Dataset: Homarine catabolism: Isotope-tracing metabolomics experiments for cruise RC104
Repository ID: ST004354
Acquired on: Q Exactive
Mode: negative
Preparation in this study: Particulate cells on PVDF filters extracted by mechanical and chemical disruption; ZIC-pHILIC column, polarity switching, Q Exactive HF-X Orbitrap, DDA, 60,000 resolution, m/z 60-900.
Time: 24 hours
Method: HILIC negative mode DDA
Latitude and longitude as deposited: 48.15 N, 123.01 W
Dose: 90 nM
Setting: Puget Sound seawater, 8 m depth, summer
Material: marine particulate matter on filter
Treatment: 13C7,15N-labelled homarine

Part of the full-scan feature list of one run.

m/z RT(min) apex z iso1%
121.028 21.72 4.2e4 - -
212.017 21.72 3.6e4 - -
92.966 21.72 1.8e4 - -
261.891 21.72 1.6e4 - -
211.062 21.72 1.6e4 - -
272.864 21.72 1.4e4 - -
61.014 21.74 2.2e4 - -
143.035 21.74 1.8e4 - -
260.879 21.74 1.7e4 - -
147.055 21.74 1.6e4 - -
94.040 21.76 3.0e4 - -
194.952 21.76 2.7e4 - -
200.057 21.76 2.1e4 - -
160.948 21.79 1.5e4 - -
204.913 21.81 2.2e4 - -
198.078 21.83 2.8e4 - -
249.884 21.83 1.8e4 - -
196.935 21.85 3.7e4 - -
171.138 21.85 2.1e4 - -
139.061 21.85 1.8e4 - -
126.019 21.85 1.7e4 - -
146.046 21.85 1.5e4 - -
123.038 21.88 1.7e4 - -
328.879 21.90 5.0e4 - -
202.918 21.92 2.7e4 - -
146.024 21.94 3.0e4 - -
88.003 21.94 1.6e4 - -
157.010 21.94 1.5e4 - -
61.115 21.98 9.3e4 - -
144.056 21.98 6.8e4 - -
191.093 21.98 3.4e4 - -
117.045 21.98 1.9e4 - -
158.071 22.00 1.9e4 - -
198.954 22.00 1.7e4 - -
176.057 22.00 1.6e4 - -
225.089 22.02 1.5e4 - -
235.121 22.04 1.6e4 - -
61.026 22.04 1.6e4 - -
143.915 22.04 1.4e4 - -
278.881 22.07 1.7e4 - -
212.133 22.09 3.2e4 - -
327.863 22.11 2.4e4 - -
196.062 22.11 1.4e4 - -
288.887 22.13 2.8e4 - -
104.024 22.17 3.8e4 - -
277.889 22.17 1.8e4 - -
212.017 22.20 4.3e4 - -
129.091 22.20 3.4e4 - -
157.011 22.20 2.0e4 - -
112.998 22.20 1.6e4 - -
137.046 22.22 4.4e4 - -
148.112 22.22 4.4e4 - -
126.019 22.22 1.9e4 - -
226.073 22.22 1.8e4 - -
347.859 22.22 1.8e4 - -
135.035 22.22 1.6e4 - -
170.056 22.22 1.6e4 - -
102.018 22.22 1.6e4 - -
80.024 22.22 1.4e4 - -
141.000 22.24 8.5e4 - -
212.131 22.24 4.2e4 - -
93.000 22.24 1.5e4 - -
61.026 22.26 2.1e4 - -
61.115 22.28 8.4e4 - -
147.030 22.28 2.4e4 - -
212.874 22.30 4.9e4 - -
211.280 22.30 4.6e4 - -
249.884 22.30 2.9e4 - -
297.886 22.30 1.8e4 - -
61.003 22.30 1.6e4 - -
61.014 22.30 1.6e4 - -
151.070 22.30 1.4e4 - -
61.036 22.33 3.6e4 - -
61.036 22.34 2.9e4 - -
250.948 22.34 2.4e4 - -
212.026 22.34 2.2e4 - -
253.902 22.34 1.7e4 - -
256.236 22.34 1.4e4 - -
210.078 22.37 2.7e4 - -
61.003 22.37 1.7e4 - -
206.068 22.37 1.6e4 - -
221.067 22.37 1.5e4 - -
155.035 22.37 1.5e4 - -
141.965 22.37 1.4e4 - -
335.852 22.37 1.4e4 - -
122.043 22.37 1.4e4 - -
428.826 22.37 1.3e4 - -
161.046 22.39 7.1e4 - -
188.939 22.39 4.7e4 - -
107.037 22.39 3.1e4 - -
95.060 22.39 2.3e4 - -
199.062 22.39 2.2e4 - -
61.016 22.39 2.2e4 - -
243.100 22.39 2.2e4 - -
132.039 22.39 1.6e4 - -
241.084 22.39 1.5e4 - -
212.133 22.41 3.4e4 - -
164.065 22.41 2.6e4 - -
186.067 22.41 1.5e4 - -
61.115 22.43 9.7e4 - -
